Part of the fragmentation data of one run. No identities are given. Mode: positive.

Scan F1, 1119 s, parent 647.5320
(535.489 | 1.00) | (508.432 | 0.60) | (600.599 | 0.31) | (629.552 | 0.13) | (526.558 | 0.09) | (396.327 | 0.05) | (140.070 | 0.05) | (460.482 | 0.04) | (534.557 | 0.03) | (630.546 | 0.03) | (509.049 | 0.03) | (536.455 | 0.02)

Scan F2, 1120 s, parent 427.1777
(269.133 | 1.00) | (409.307 | 0.60) | (315.224 | 0.39) | (367.199 | 0.31) | (307.191 | 0.30) | (287.251 | 0.23) | (410.445 | 0.20) | (185.077 | 0.19) | (129.098 | 0.18) | (323.197 | 0.15) | (349.286 | 0.10) | (305.200 | 0.10) | (371.227 | 0.10) | (207.110 | 0.08) | (111.025 | 0.07) | (391.209 | 0.07) | (368.230 | 0.07) | (383.298 | 0.07) | (297.246 | 0.07) | (395.204 | 0.06) | (203.107 | 0.06) | (353.322 | 0.06)

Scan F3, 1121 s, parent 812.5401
(725.568 | 1.00) | (605.612 | 0.88) | (207.941 | 0.84) | (627.621 | 0.52) | (714.724 | 0.42) | (645.700 | 0.07) | (454.203 | 0.05) | (795.585 | 0.04) | (794.682 | 0.03) | (528.375 | 0.03) | (530.310 | 0.02)

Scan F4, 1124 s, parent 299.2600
(281.204 | 1.00) | (263.188 | 0.48) | (282.280 | 0.31) | (271.291 | 0.31) | (221.128 | 0.23) | (220.140 | 0.15) | (253.235 | 0.12) | (264.156 | 0.12) | (239.171 | 0.12) | (199.131 | 0.12) | (115.079 | 0.11) | (171.160 | 0.11) | (245.135 | 0.10) | (185.124 | 0.09) | (169.142 | 0.09) | (144.064 | 0.07) | (225.130 | 0.07) | (181.035 | 0.07) | (243.122 | 0.07) | (200.204 | 0.06) | (197.033 | 0.05) | (257.212 | 0.05)

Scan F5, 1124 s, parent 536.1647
(299.061 | 1.00) | (281.050 | 0.55) | (149.045 | 0.48) | (415.036 | 0.45) | (344.976 | 0.21) | (359.028 | 0.17) | (167.055 | 0.16) | (221.084 | 0.10) | (223.063 | 0.10) | (341.017 | 0.07) | (239.094 | 0.07) | (326.965 | 0.04) | (355.070 | 0.03) | (225.043 | 0.03) | (503.107 | 0.03) | (147.065 | 0.02)

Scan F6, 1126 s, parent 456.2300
(438.386 | 1.00) | (439.323 | 0.63) | (398.330 | 0.28) | (234.159 | 0.26) | (371.335 | 0.25) | (396.314 | 0.19) | (393.375 | 0.18) | (397.187 | 0.17) | (421.276 | 0.16) | (336.209 | 0.14) | (410.398 | 0.13) | (424.331 | 0.12) | (437.452 | 0.09) | (216.125 | 0.09) | (365.211 | 0.09) | (372.226 | 0.08) | (220.202 | 0.08) | (412.225 | 0.08) | (428.433 | 0.08) | (331.203 | 0.08) | (274.150 | 0.07) | (273.187 | 0.07)

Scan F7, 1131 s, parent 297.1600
(219.097 | 1.00) | (279.234 | 0.21) | (181.065 | 0.13) | (261.242 | 0.08) | (205.111 | 0.08) | (193.073 | 0.07) | (141.036 | 0.05) | (167.064 | 0.04) | (151.156 | 0.03) | (179.119 | 0.03) | (137.084 | 0.03) | (91.111 | 0.02) | (251.166 | 0.02) | (109.094 | 0.02)

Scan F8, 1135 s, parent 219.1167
(201.090 | 1.00) | (149.087 | 0.80) | (135.035 | 0.48) | (191.144 | 0.21) | (159.030 | 0.19) | (91.059 | 0.18) | (201.910 | 0.17) | (163.120 | 0.16) | (177.182 | 0.14) | (97.026 | 0.10) | (173.041 | 0.10) | (119.053 | 0.10) | (109.141 | 0.09) | (131.049 | 0.07) | (175.070 | 0.07) | (140.971 | 0.06) | (83.050 | 0.05) | (177.978 | 0.04) | (137.091 | 0.04) | (107.032 | 0.04) | (161.111 | 0.04) | (121.059 | 0.03)

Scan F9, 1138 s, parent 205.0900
(135.080 | 1.00) | (135.117 | 0.91) | (177.127 | 0.76) | (149.132 | 0.75) | (121.101 | 0.66) | (203.084 | 0.54) | (177.091 | 0.50) | (163.111 | 0.46) | (163.148 | 0.42) | (149.095 | 0.34) | (187.112 | 0.32)

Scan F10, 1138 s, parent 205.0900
(149.124 | 1.00) | (187.145 | 0.75) | (135.141 | 0.41) | (177.114 | 0.23) | (201.919 | 0.09) | (147.062 | 0.08) | (161.174 | 0.06) | (83.106 | 0.03) | (188.220 | 0.03) | (134.098 | 0.03)

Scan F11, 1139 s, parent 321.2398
(303.248 | 1.00) | (243.099 | 0.60) | (265.166 | 0.15) | (263.184 | 0.13) | (285.224 | 0.12) | (205.170 | 0.11) | (149.104 | 0.10) | (279.314 | 0.10) | (151.094 | 0.09) | (165.151 | 0.08) | (109.146 | 0.08) | (235.232 | 0.08) | (209.146 | 0.08) | (123.104 | 0.08) | (237.231 | 0.07) | (153.171 | 0.07) | (195.130 | 0.07) | (253.196 | 0.07) | (261.192 | 0.07) | (247.202 | 0.07) | (217.112 | 0.06) | (181.205 | 0.06)

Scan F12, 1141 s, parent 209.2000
(191.093 | 1.00) | (149.068 | 0.32) | (130.016 | 0.31) | (167.026 | 0.24) | (131.049 | 0.15) | (182.232 | 0.13) | (181.175 | 0.11) | (153.157 | 0.10) | (135.126 | 0.09) | (129.116 | 0.08) | (121.090 | 0.07) | (152.160 | 0.06) | (137.161 | 0.05) | (173.083 | 0.05) | (100.126 | 0.05) | (151.141 | 0.05) | (163.200 | 0.05) | (125.103 | 0.04) | (180.099 | 0.03) | (113.092 | 0.03) | (123.154 | 0.03) | (166.161 | 0.02)

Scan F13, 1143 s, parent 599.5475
(487.497 | 1.00) | (460.460 | 0.60) | (486.526 | 0.10) | (348.319 | 0.07) | (140.096 | 0.04) | (488.468 | 0.04) | (543.320 | 0.03)

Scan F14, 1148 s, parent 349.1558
(331.308 | 1.00) | (123.077 | 0.29) | (191.184 | 0.28) | (151.126 | 0.21) | (235.224 | 0.18) | (109.130 | 0.14) | (97.100 | 0.14) | (165.161 | 0.12) | (149.083 | 0.11) | (137.146 | 0.11) | (189.135 | 0.10) | (125.086 | 0.09) | (291.280 | 0.08) | (271.244 | 0.08) | (111.115 | 0.08) | (247.241 | 0.08) | (133.089 | 0.08) | (289.330 | 0.08) | (332.297 | 0.07) | (303.330 | 0.07) | (293.356 | 0.07) | (187.174 | 0.07)

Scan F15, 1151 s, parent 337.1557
(319.233 | 1.00) | (263.149 | 0.31) | (281.193 | 0.19) | (259.070 | 0.15) | (301.298 | 0.10) | (279.238 | 0.08) | (277.183 | 0.08) | (233.107 | 0.07) | (219.168 | 0.06) | (320.322 | 0.06) | (205.127 | 0.06) | (221.247 | 0.05) | (309.230 | 0.05) | (291.286 | 0.05) | (123.107 | 0.05) | (280.283 | 0.05) | (109.041 | 0.04) | (217.141 | 0.04) | (249.208 | 0.04) | (207.086 | 0.04) | (149.091 | 0.04) | (179.135 | 0.04)

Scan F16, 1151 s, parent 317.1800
(118.042 | 1.00) | (117.053 | 0.92) | (299.200 | 0.26) | (119.057 | 0.26) | (194.090 | 0.17) | (195.071 | 0.14) | (298.278 | 0.08) | (193.106 | 0.08) | (196.105 | 0.05) | (260.997 | 0.05) | (197.093 | 0.04) | (219.129 | 0.03) | (297.241 | 0.03) | (122.055 | 0.03) | (121.037 | 0.02) | (221.107 | 0.02) | (239.221 | 0.02)

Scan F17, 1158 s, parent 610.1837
(355.069 | 1.00) | (285.009 | 0.34) | (221.084 | 0.28) | (299.061 | 0.24) | (149.045 | 0.19) | (239.094 | 0.18) | (281.051 | 0.13) | (400.984 | 0.12) | (418.995 | 0.09) | (415.036 | 0.09) | (167.055 | 0.06) | (344.975 | 0.05) | (266.998 | 0.04) | (225.043 | 0.03) | (489.054 | 0.02)

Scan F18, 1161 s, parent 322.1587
(305.245 | 1.00) | (195.083 | 0.40) | (295.235 | 0.35) | (245.100 | 0.33) | (217.100 | 0.27) | (129.022 | 0.21) | (219.123 | 0.14) | (105.006 | 0.13) | (287.340 | 0.12) | (231.103 | 0.09) | (123.142 | 0.09) | (191.235 | 0.08) | (207.148 | 0.07) | (229.119 | 0.06) | (304.333 | 0.05) | (267.248 | 0.05) | (167.035 | 0.05) | (215.142 | 0.05) | (205.111 | 0.05) | (235.216 | 0.04) | (201.167 | 0.04) | (279.254 | 0.04)

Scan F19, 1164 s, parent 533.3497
(515.454 | 1.00) | (413.295 | 0.50) | (477.303 | 0.42) | (473.340 | 0.26) | (516.548 | 0.21) | (514.745 | 0.17) | (487.387 | 0.15) | (475.401 | 0.15) | (193.039 | 0.15) | (497.458 | 0.12) | (313.259 | 0.12) | (501.298 | 0.11) | (263.079 | 0.10) | (325.239 | 0.10) | (399.085 | 0.09) | (433.373 | 0.09) | (524.243 | 0.09) | (412.350 | 0.08) | (448.284 | 0.08) | (431.057 | 0.08) | (445.129 | 0.08) | (403.269 | 0.08)

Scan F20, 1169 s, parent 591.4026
(534.365 | 1.00) | (575.378 | 0.36) | (533.422 | 0.18) | (574.322 | 0.13) | (499.466 | 0.05) | (532.275 | 0.04) | (556.439 | 0.04) | (498.360 | 0.03) | (557.279 | 0.03) | (515.390 | 0.02)

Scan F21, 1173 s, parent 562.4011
(545.373 | 1.00) | (544.346 | 0.46) | (299.176 | 0.14) | (504.463 | 0.13) | (485.423 | 0.08) | (502.311 | 0.07) | (287.127 | 0.06) | (530.361 | 0.06) | (442.339 | 0.06) | (543.430 | 0.06) | (527.330 | 0.05) | (362.142 | 0.05) | (475.256 | 0.04) | (526.370 | 0.04) | (363.125 | 0.04) | (432.059 | 0.03) | (459.344 | 0.03) | (546.367 | 0.03) | (478.227 | 0.03) | (441.434 | 0.03) | (476.303 | 0.03) | (491.417 | 0.03)

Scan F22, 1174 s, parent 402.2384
(318.178 | 1.00) | (384.299 | 0.61) | (385.273 | 0.59) | (383.398 | 0.27) | (283.292 | 0.21) | (367.368 | 0.16) | (366.397 | 0.09) | (344.353 | 0.08) | (325.281 | 0.07) | (319.132 | 0.06) | (343.287 | 0.06) | (357.310 | 0.06) | (360.292 | 0.06) | (374.352 | 0.05) | (328.264 | 0.05) | (358.301 | 0.05) | (302.240 | 0.05) | (346.299 | 0.05) | (301.248 | 0.05) | (361.218 | 0.04) | (300.363 | 0.04) | (330.324 | 0.04)

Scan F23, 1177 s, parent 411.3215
(393.279 | 1.00) | (289.107 | 0.46) | (253.182 | 0.30) | (351.146 | 0.23) | (394.275 | 0.21) | (333.171 | 0.19) | (307.169 | 0.14) | (365.264 | 0.13) | (235.292 | 0.12) | (375.254 | 0.11) | (392.361 | 0.10) | (191.149 | 0.09) | (167.060 | 0.09) | (369.127 | 0.08) | (197.216 | 0.08) | (255.187 | 0.07) | (354.842 | 0.07) | (323.204 | 0.07) | (291.108 | 0.06) | (148.988 | 0.06) | (207.163 | 0.06) | (349.411 | 0.06)

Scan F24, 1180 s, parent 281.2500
(263.195 | 1.00) | (245.204 | 0.39) | (225.083 | 0.12) | (207.059 | 0.11) | (235.212 | 0.09) | (221.172 | 0.08) | (169.046 | 0.06) | (165.199 | 0.06) | (223.128 | 0.06) | (179.112 | 0.06) | (151.074 | 0.05) | (206.063 | 0.05) | (97.079 | 0.05) | (149.006 | 0.05) | (175.064 | 0.05) | (253.288 | 0.04) | (161.129 | 0.04) | (193.219 | 0.04) | (239.246 | 0.04) | (123.054 | 0.04) | (163.200 | 0.04) | (153.138 | 0.04)

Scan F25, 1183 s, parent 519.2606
(501.398 | 1.00) | (483.389 | 0.36) | (502.431 | 0.34) | (397.294 | 0.28) | (459.327 | 0.27) | (399.362 | 0.25) | (383.307 | 0.21) | (385.147 | 0.16) | (461.429 | 0.15) | (503.275 | 0.15) | (475.471 | 0.15) | (476.475 | 0.14) | (263.172 | 0.13) | (473.261 | 0.13) | (281.176 | 0.10) | (484.401 | 0.10) | (443.412 | 0.10) | (431.334 | 0.09) | (487.265 | 0.09) | (207.170 | 0.08) | (311.219 | 0.08) | (441.362 | 0.08)

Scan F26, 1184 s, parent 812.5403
(725.524 | 1.00) | (207.907 | 0.95) | (605.591 | 0.93) | (627.597 | 0.65) | (714.611 | 0.38) | (795.622 | 0.06) | (645.561 | 0.06) | (454.299 | 0.05) | (794.589 | 0.05) | (208.781 | 0.04) | (727.208 | 0.03) | (184.008 | 0.03) | (661.512 | 0.03) | (528.335 | 0.03) | (530.504 | 0.02) | (548.382 | 0.02) | (529.458 | 0.02) | (606.270 | 0.02)

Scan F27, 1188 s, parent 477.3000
(421.272 | 1.00) | (420.324 | 0.34) | (365.220 | 0.11) | (459.358 | 0.10) | (364.227 | 0.06) | (419.397 | 0.05) | (460.300 | 0.03) | (422.039 | 0.03)

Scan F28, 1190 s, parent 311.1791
(233.083 | 1.00) | (205.059 | 0.23) | (207.067 | 0.16) | (105.037 | 0.15) | (181.057 | 0.13) | (167.051 | 0.12) | (293.225 | 0.10) | (219.062 | 0.08) | (193.089 | 0.07) | (275.309 | 0.05) | (195.142 | 0.03) | (151.141 | 0.03) | (155.095 | 0.03) | (143.083 | 0.03) | (109.142 | 0.02)

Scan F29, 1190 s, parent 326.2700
(284.294 | 1.00) | (298.310 | 0.72) | (183.101 | 0.39) | (105.033 | 0.30) | (206.104 | 0.13) | (106.037 | 0.12) | (121.064 | 0.10) | (105.069 | 0.09) | (205.101 | 0.09) | (308.293 | 0.07) | (222.102 | 0.06) | (105.984 | 0.06) | (168.871 | 0.06) | (165.090 | 0.05) | (147.936 | 0.05) | (244.218 | 0.05) | (242.811 | 0.05) | (182.025 | 0.04)

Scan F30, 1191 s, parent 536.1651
(299.061 | 1.00) | (281.051 | 0.54) | (149.045 | 0.47) | (415.036 | 0.46) | (344.976 | 0.21) | (359.028 | 0.16) | (167.055 | 0.16) | (223.063 | 0.11) | (221.084 | 0.09) | (341.017 | 0.07) | (239.095 | 0.07) | (326.966 | 0.04) | (225.042 | 0.04) | (503.108 | 0.03) | (184.073 | 0.03) | (355.069 | 0.02)

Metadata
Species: Homo sapiens
Mass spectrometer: LTQ Orbitrap Velos
Preparation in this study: MPLEx chloroform/methanol extraction of cells; lipid (organic) phase dried and analysed by reversed-phase LC-MS/MS on LTQ Orbitrap Velos, positive mode, HSS T3 column.
Sample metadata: extract: MPLEx chloroform/methanol, lipid phase; material: primary human airway epithelial cells; method: lipidomics, positive mode, LC-MS/MS, LTQ Orbitrap Velos; time: 48 h; treatment: mock infection
Study: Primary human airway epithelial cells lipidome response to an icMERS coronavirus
